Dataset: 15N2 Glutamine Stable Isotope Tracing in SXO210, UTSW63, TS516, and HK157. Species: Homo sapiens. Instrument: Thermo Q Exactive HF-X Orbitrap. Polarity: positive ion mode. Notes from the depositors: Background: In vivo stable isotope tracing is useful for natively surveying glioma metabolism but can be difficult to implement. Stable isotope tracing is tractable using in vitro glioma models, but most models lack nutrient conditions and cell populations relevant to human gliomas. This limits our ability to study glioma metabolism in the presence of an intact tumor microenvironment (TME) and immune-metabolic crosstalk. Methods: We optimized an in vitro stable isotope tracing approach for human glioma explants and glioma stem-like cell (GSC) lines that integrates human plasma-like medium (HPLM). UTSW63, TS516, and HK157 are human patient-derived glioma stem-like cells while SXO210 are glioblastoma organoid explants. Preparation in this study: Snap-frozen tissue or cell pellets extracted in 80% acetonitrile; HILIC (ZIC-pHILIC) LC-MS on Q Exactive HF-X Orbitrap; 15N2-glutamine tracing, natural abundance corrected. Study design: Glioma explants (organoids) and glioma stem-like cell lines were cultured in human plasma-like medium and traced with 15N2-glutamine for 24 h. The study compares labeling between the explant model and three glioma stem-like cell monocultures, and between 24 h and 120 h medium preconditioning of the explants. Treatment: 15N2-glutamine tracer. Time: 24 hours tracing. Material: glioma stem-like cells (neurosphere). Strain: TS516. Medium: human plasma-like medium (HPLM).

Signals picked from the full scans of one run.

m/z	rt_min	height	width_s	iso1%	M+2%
331.053	10.01	7.7e4	7	-	-
407.001	10.01	6.9e4	9	-	-
589.007	10.01	5.8e4	15	54	-
423.030	10.01	5.1e4	9	-	-
227.063	10.01	3.6e4	22	-	-
428.984	10.01	3.1e4	15	-	-
766.060	10.01	2.9e4	7	-	-
276.195	10.01	2.3e4	38	-	-
160.060	10.01	2.2e4	16	-	-
405.007	10.03	2.2e5	11	-	-
546.953	10.03	3.8e4	13	-	-
235.092	10.03	2.6e4	16	-	-
649.929	10.03	2.4e4	13	-	-
426.989	10.05	1.5e5	11	-	-
406.004	10.05	1.2e5	11	-	-
238.037	10.05	8.0e4	9	-	-
427.986	10.05	7.2e4	12	-	-
422.034	10.05	7.1e4	11	-	-
442.963	10.05	6.0e4	8	-	-
449.968	10.05	4.2e4	8	-	-
464.945	10.05	4.2e4	12	-	-
300.860	10.05	2.7e4	29	-	-
118.065	10.05	2.5e4	25	-	-
568.936	10.05	2.5e4	8	-	-
175.118	10.05	2.3e4	25	-	-
552.963	10.05	2.1e4	13	-	-
448.971	10.07	6.2e4	12	-	-
465.943	10.07	3.1e4	7	-	-
443.960	10.07	3.0e4	9	-	-
470.953	10.07	2.3e4	7	-	-
486.927	10.07	2.2e4	11	-	-
254.979	10.08	5.0e4	52	-	-
172.975	10.08	4.8e4	15	-	-
156.990	10.08	2.2e4	6	-	-
341.016	10.10	3.0e4	74	-	-
241.091	10.10	2.2e4	25	-	-
404.175	10.10	2.1e4	8	-	-
136.061	10.12	2.0e5	18	-	-
91.054	10.12	1.6e5	7	10	-
140.985	10.12	1.4e5	34	-	-
